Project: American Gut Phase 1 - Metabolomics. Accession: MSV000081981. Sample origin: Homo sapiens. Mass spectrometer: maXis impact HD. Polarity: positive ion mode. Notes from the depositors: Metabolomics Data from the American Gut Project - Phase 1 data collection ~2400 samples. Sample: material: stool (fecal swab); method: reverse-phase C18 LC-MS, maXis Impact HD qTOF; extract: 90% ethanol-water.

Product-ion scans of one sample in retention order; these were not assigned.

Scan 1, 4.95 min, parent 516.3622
strong (>30%): 171.137
medium (5-30%): 89.059 133.085 172.141 497.332 498.335 514.359

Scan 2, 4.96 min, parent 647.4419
strong (>30%): 171.137
medium (5-30%): 133.085 172.141 629.411 630.413 647.441
weak (<5%): 89.060

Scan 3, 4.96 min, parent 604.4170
strong (>30%): 171.137 602.411
medium (5-30%): 133.085 172.140 585.385
weak (<5%): 89.059 177.111 586.388

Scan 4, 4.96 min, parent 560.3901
strong (>30%): 171.137 558.385
medium (5-30%): 89.059 133.085 172.141 541.357
weak (<5%): 542.362

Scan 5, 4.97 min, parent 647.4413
strong (>30%): 171.137 647.441
medium (5-30%): 89.059 133.084 172.140 629.412 630.417
weak (<5%): 177.112

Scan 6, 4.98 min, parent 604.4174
strong (>30%): 171.137 602.411
medium (5-30%): 133.085 172.141 585.383
weak (<5%): 89.060 586.385

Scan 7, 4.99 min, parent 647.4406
strong (>30%): 171.137
medium (5-30%): 133.084 172.140 629.410 647.441
weak (<5%): 89.060 630.411

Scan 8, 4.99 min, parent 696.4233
strong (>30%): 696.423
medium (5-30%): 171.136
weak (<5%): 89.060 173.143 551.286 693.481

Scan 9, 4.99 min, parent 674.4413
strong (>30%): 171.137
medium (5-30%): 133.084 172.140
weak (<5%): 89.058 177.109 303.212

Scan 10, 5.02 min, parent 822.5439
strong (>30%): 171.137 822.542
medium (5-30%): 89.061 133.086 172.142 215.164 805.522
weak (<5%): 177.110

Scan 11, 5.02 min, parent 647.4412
strong (>30%): 171.138
medium (5-30%): 89.059 133.085 172.142 629.406 630.412 647.443

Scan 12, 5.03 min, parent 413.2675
strong (>30%): 413.266
medium (5-30%): 171.139 391.139
weak (<5%): 119.087 132.087 133.087 282.287 283.163 339.135 351.174 379.259 393.005 396.188 411.242

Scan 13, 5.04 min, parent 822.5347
strong (>30%): 171.137 822.543
medium (5-30%): 133.083 172.140
weak (<5%): 391.286 805.510 806.512

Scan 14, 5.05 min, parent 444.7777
strong (>30%): 171.137
medium (5-30%): 89.057 98.105 133.086 172.142 215.175 233.069 284.137 327.266 371.186 391.142 410.201 413.498 427.367

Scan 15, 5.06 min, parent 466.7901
strong (>30%): 171.137
medium (5-30%): 168.104 186.128 227.180 229.138 355.123 373.139 391.142 397.172 401.169 409.149 458.279 465.223 465.286

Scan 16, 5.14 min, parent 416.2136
strong (>30%): 119.085
medium (5-30%): 107.088 120.088 135.078 281.138
weak (<5%): 121.092 161.134 409.146 416.212

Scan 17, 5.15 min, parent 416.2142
strong (>30%): 119.084
medium (5-30%): 120.089 135.078
weak (<5%): 129.052 133.062 391.150

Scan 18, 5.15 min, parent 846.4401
strong (>30%): 415.213 437.193
medium (5-30%): 119.085 120.089 135.079 281.136 416.211 417.223 432.234 438.199
weak (<5%): 267.179 733.042 751.316 785.411

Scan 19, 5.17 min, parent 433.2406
strong (>30%): 119.084 135.080 415.211
medium (5-30%): 107.084 120.089 281.138 405.162 416.216 428.167
weak (<5%): 145.101 282.144 377.997 423.167 431.331

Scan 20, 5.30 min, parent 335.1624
strong (>30%): 335.160
medium (5-30%): 79.054 109.099 124.038 136.068 155.088 162.068 162.093 163.139 196.136 220.901 227.197 257.204 288.196

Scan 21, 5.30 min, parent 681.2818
strong (>30%): 679.462
medium (5-30%): 124.038 225.133 357.145 558.251
weak (<5%): 328.931 353.184 681.277

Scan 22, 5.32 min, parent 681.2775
strong (>30%): 679.459
medium (5-30%): 124.034 210.100 314.185 332.219 335.161 357.149 558.258 559.257 582.330 678.517 679.331 679.373
weak (<5%): 155.088

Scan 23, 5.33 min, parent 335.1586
strong (>30%): 335.162
medium (5-30%): 123.119 124.038 132.988 134.922 144.090 161.126 215.089 239.151 269.109 315.199 329.204 333.200
weak (<5%): 200.141

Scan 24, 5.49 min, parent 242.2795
strong (>30%): 89.033 115.978 197.191 215.076 223.167 228.087

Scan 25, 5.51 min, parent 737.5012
strong (>30%): 737.509
medium (5-30%): 89.059 253.198 369.134 383.215 420.179 438.180 449.215 658.325 716.701 717.312 722.811 733.388 734.423

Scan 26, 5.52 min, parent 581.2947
strong (>30%): 241.197 579.269 581.300
medium (5-30%): 145.097 148.122 201.154 321.222 401.231 441.258 459.225 501.274 521.269 523.258 525.301

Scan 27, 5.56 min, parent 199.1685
strong (>30%): 199.167
medium (5-30%): 88.075 95.085 183.229
weak (<5%): 85.092 153.139 153.948 176.970

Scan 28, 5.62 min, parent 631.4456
strong (>30%): 199.169
medium (5-30%): 133.085 200.172 613.416 631.449
weak (<5%): 89.059

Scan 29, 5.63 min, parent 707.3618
strong (>30%): 707.361
medium (5-30%): 85.066 136.063 199.164 316.385 349.170 385.181 389.051 575.761 587.433 606.424 607.445 646.148 705.443

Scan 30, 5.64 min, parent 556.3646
strong (>30%): 199.168 556.371
medium (5-30%): 87.043 133.085 200.173 257.160 331.240 332.200 455.281 473.347 508.081 539.343 540.345 553.368

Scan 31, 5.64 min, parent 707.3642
strong (>30%): 707.367
medium (5-30%): 349.175 587.413 606.427 607.430 627.460
weak (<5%): 188.117 199.168 266.218 309.861 546.343 605.414 607.480 635.249

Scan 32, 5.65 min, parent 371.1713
strong (>30%): 133.102 141.069 147.116 152.013 155.064 163.037 174.070 241.061 243.938 247.929 307.301 309.130 328.202 369.198

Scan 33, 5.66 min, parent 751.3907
strong (>30%): 751.386
medium (5-30%): 81.071 89.057 133.081 143.000 200.171 281.111 401.164 453.224 631.443 632.451 650.452 671.489 673.386

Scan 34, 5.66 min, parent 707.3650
strong (>30%): 707.367
medium (5-30%): 87.044 89.058 162.127 171.132 228.198 349.182 372.181 382.194 587.409 607.435 627.471 628.457 705.380

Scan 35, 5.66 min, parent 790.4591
strong (>30%): 693.477 694.481
medium (5-30%): 89.059 199.170 251.076 337.241 383.155 435.241 632.423 689.518 691.553 694.417 695.485
weak (<5%): 140.068

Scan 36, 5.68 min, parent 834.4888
strong (>30%): 737.505
medium (5-30%): 371.170 733.556 737.433 738.506 739.505
weak (<5%): 354.803 439.264 559.295 734.537 737.220 738.459 817.492 831.377

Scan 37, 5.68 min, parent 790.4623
strong (>30%): 693.480
medium (5-30%): 227.196 688.511 689.528 693.404 694.307 694.480 695.486 773.453
weak (<5%): 199.155 221.139 371.170 419.165 503.921

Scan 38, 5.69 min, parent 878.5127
strong (>30%): 781.530 782.536
medium (5-30%): 397.236 780.530 783.542
weak (<5%): 133.083 309.168 371.171 695.356 776.594 778.582 783.436 784.544 862.490

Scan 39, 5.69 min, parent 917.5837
strong (>30%): 820.600 825.561
medium (5-30%): 89.045 133.084 201.089 262.125 569.273 677.981 789.754 803.570 821.624 822.602 826.546 914.434

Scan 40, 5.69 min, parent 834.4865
strong (>30%): 737.506 738.508
medium (5-30%): 133.088 184.151 733.555 734.563 738.160 739.478 739.526 777.368 830.982
weak (<5%): 424.886 487.830 753.504

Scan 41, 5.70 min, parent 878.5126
strong (>30%): 781.533 782.527
medium (5-30%): 195.088 201.114 219.117 257.249 277.196 490.898 757.369 777.574 783.500 783.552 815.396 875.460

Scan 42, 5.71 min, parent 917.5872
strong (>30%): 820.603 821.600 825.554 826.568
medium (5-30%): 89.057 111.115 177.118 181.101 199.171 247.932 303.105 479.284 705.816 789.977

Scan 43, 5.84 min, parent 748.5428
strong (>30%): 649.450 748.547
medium (5-30%): 89.059 117.075 133.080 199.153 221.140 313.215 403.361 573.307 613.328 650.450 693.347 706.375

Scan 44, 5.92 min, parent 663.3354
strong (>30%): 663.338
medium (5-30%): 80.056 89.059 297.236 386.894 466.290 543.395 583.437 605.390 615.329 618.958 660.413 661.417 661.498

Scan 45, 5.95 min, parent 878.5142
strong (>30%): 781.530 782.530
medium (5-30%): 133.085 777.570 778.587 781.464 783.536
weak (<5%): 157.085 177.108 414.255 690.612 753.478 784.529 862.490

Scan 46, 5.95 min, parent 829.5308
strong (>30%): 732.546 737.504
medium (5-30%): 89.061 133.064 177.112 292.214 436.717 688.131 733.544 734.556 738.498 825.395 827.414 828.018

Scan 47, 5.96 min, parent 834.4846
strong (>30%): 737.503 738.505
medium (5-30%): 733.548 734.583 739.501
weak (<5%): 89.058 109.101 197.130 719.492 734.541 753.455 759.560

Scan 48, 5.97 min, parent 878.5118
strong (>30%): 781.527 782.531
medium (5-30%): 777.565 781.454 783.530
weak (<5%): 763.528 803.585

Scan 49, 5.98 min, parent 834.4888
strong (>30%): 737.500 738.506
medium (5-30%): 133.085 339.224 734.555
weak (<5%): 87.042 196.123 279.211 719.496 733.556 739.515 753.453 759.410 759.550

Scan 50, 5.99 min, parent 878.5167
strong (>30%): 781.531 782.527
medium (5-30%): 233.068 777.574 778.583 783.534
weak (<5%): 133.083 423.733 763.515 779.559 821.389 875.592

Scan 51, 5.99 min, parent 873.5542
strong (>30%): 776.572 777.575 781.532
medium (5-30%): 118.093 133.089 204.140 257.240 329.719 699.014 759.529 760.560 771.942 782.537 870.443

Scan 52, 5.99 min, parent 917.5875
strong (>30%): 820.603 821.609 825.555
medium (5-30%): 133.085 177.110 233.069 265.161 301.272 578.129 677.969 803.593 822.620 823.630 826.558

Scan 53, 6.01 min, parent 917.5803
strong (>30%): 820.603 821.596 825.555
medium (5-30%): 133.092 177.111 321.928 331.215 577.351 599.156 789.997 822.602 825.456 826.569 839.517

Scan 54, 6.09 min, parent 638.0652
strong (>30%): 89.058 133.084 177.111 221.137 631.069 636.087 636.407 638.059
medium (5-30%): 85.099 124.081 165.091 247.202 297.241 635.400

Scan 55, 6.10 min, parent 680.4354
strong (>30%): 87.042 89.059 133.085 291.229 678.447 680.430
medium (5-30%): 166.090 177.112 196.115 199.114 232.125 247.200 677.416 678.775

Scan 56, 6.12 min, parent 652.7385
strong (>30%): 89.058 133.085 166.092 177.110 650.747 651.078 652.730
medium (5-30%): 121.065 155.096 221.136 254.146 291.230 407.200 645.069

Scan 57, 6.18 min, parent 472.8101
strong (>30%): 227.199
medium (5-30%): 89.060 133.084 228.204
weak (<5%): 177.112 183.170 464.309

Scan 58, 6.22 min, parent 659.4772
strong (>30%): 227.200
medium (5-30%): 89.059 133.085 228.203 641.447 659.477
weak (<5%): 642.448

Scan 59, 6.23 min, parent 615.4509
strong (>30%): 227.200
medium (5-30%): 133.085 228.203 597.421 598.426 615.452
weak (<5%): 89.059

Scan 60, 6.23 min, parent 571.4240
strong (>30%): 227.200
medium (5-30%): 228.203 553.395 571.425
weak (<5%): 89.059 133.085 554.399

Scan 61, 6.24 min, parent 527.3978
strong (>30%): 227.200
medium (5-30%): 228.203 509.368 527.397
weak (<5%): 89.059 133.085 510.372

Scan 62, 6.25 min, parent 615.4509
strong (>30%): 227.200
medium (5-30%): 228.203 597.421 615.451
weak (<5%): 89.059 133.085 598.424

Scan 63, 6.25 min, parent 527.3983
strong (>30%): 227.200
medium (5-30%): 228.203 509.368 510.371 527.398
weak (<5%): 89.059

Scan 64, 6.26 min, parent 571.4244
strong (>30%): 227.200
medium (5-30%): 228.203 553.394 554.397 571.424
weak (<5%): 133.085

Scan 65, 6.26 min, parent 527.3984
strong (>30%): 227.200
medium (5-30%): 228.203 509.369
weak (<5%): 510.372 527.399

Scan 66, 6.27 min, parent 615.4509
strong (>30%): 227.200
medium (5-30%): 133.085 228.203 597.421 615.450
weak (<5%): 89.059 598.426

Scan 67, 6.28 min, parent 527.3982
strong (>30%): 227.200
medium (5-30%): 228.203 509.368
weak (<5%): 89.059 510.371 527.398

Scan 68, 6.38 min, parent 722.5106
strong (>30%): 133.084 722.509
medium (5-30%): 85.100 89.058 177.113 247.205 291.236 343.259 485.284 486.294 545.310 665.351 666.360 720.402

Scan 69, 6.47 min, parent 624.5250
strong (>30%): 323.255 622.029
medium (5-30%): 324.258
weak (<5%): 540.006

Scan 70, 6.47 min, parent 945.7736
strong (>30%): 345.237
medium (5-30%): 346.240 640.492 645.507 646.509
weak (<5%): 339.223 641.490

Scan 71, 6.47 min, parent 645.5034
strong (>30%): 345.236
medium (5-30%): 323.259 346.237 346.267 527.394 643.405 643.920 645.498
weak (<5%): 107.084 243.153 283.268 340.223 347.264 635.080

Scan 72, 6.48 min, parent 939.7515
strong (>30%): 339.221 345.240 357.231 639.488 640.492
medium (5-30%): 321.209 340.224 358.234 375.242 376.246 641.489

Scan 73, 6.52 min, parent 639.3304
strong (>30%): 89.058 339.219 357.226 399.248 519.289 577.337 579.316 637.364
medium (5-30%): 102.070 119.086 123.118 227.199 340.221 580.312

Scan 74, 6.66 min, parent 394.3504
strong (>30%): 89.057 195.124 377.326
medium (5-30%): 88.969 107.071 127.155 133.084 175.012 177.107 184.118 196.123 204.066 378.294 378.324

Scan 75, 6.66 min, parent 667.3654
strong (>30%): 607.347 664.466 667.365
medium (5-30%): 89.061 123.117 227.199 325.273 487.304 547.332 605.361 608.347 663.449 665.388 665.474

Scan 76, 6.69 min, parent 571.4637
strong (>30%): 89.058 133.085 177.110 255.232 553.431 554.433 571.465
medium (5-30%): 127.150 131.066 171.134 183.206 371.226 555.439 568.402

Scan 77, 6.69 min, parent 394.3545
strong (>30%): 195.120 377.324
medium (5-30%): 89.058 99.117 133.085 151.094 177.107 371.190 378.325
weak (<5%): 107.051 107.082 134.092 352.952 371.139

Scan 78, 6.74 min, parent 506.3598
strong (>30%): 255.231
medium (5-30%): 89.060 133.087 177.111 181.785 210.119 211.203 256.238 497.853
weak (<5%): 133.061 141.164 208.132 428.266 500.328

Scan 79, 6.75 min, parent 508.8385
strong (>30%): 255.232
medium (5-30%): 89.059 133.084 177.112 227.200 256.233 265.164 327.201 500.321 507.293
weak (<5%): 121.100 199.125 211.207 333.187

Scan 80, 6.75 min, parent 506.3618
strong (>30%): 255.231
medium (5-30%): 89.060 133.084 177.110 210.115 211.206 227.206 256.233 447.269
weak (<5%): 85.099 333.194 359.250 503.322 504.313

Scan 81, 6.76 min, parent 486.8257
strong (>30%): 255.231
medium (5-30%): 89.059 109.104 133.085 177.112 256.236
weak (<5%): 211.203 232.132 276.165 478.304

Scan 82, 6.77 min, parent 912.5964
strong (>30%): 912.598
medium (5-30%): 255.230 256.234 908.639 909.484
weak (<5%): 89.059 133.083 177.109 257.237 683.389 729.389 909.443 909.648 910.447

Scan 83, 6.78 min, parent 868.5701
strong (>30%): 868.570
medium (5-30%): 255.229 256.236 865.625
weak (<5%): 89.060 257.237 864.614 866.638

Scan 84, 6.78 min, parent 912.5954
strong (>30%): 912.594
medium (5-30%): 255.231 256.236 257.240 908.650
weak (<5%): 89.059 133.083 177.099 683.383 849.427 909.012 909.456 909.633 910.489

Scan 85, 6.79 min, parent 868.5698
strong (>30%): 868.570
medium (5-30%): 255.233 256.235 864.620
weak (<5%): 89.059 133.083 257.238 639.354 865.619

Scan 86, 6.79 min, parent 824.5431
strong (>30%): 824.545
medium (5-30%): 256.235
weak (<5%): 255.231 257.234 595.325 820.594 821.594

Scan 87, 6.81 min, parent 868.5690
strong (>30%): 868.571
medium (5-30%): 255.231 256.237 864.610
weak (<5%): 133.084 178.113 257.237 283.241 865.607 866.134 866.494

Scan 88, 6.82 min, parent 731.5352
strong (>30%): 255.231
medium (5-30%): 89.059 133.086 256.234 731.535
weak (<5%): 713.505

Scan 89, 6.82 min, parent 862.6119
strong (>30%): 255.231 862.609
medium (5-30%): 89.058 133.084 256.235
weak (<5%): 177.108

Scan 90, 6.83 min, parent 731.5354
strong (>30%): 255.231 731.536
medium (5-30%): 89.059 256.235 713.505
weak (<5%): 133.085 714.509

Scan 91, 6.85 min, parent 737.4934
strong (>30%): 735.487
medium (5-30%): 737.495
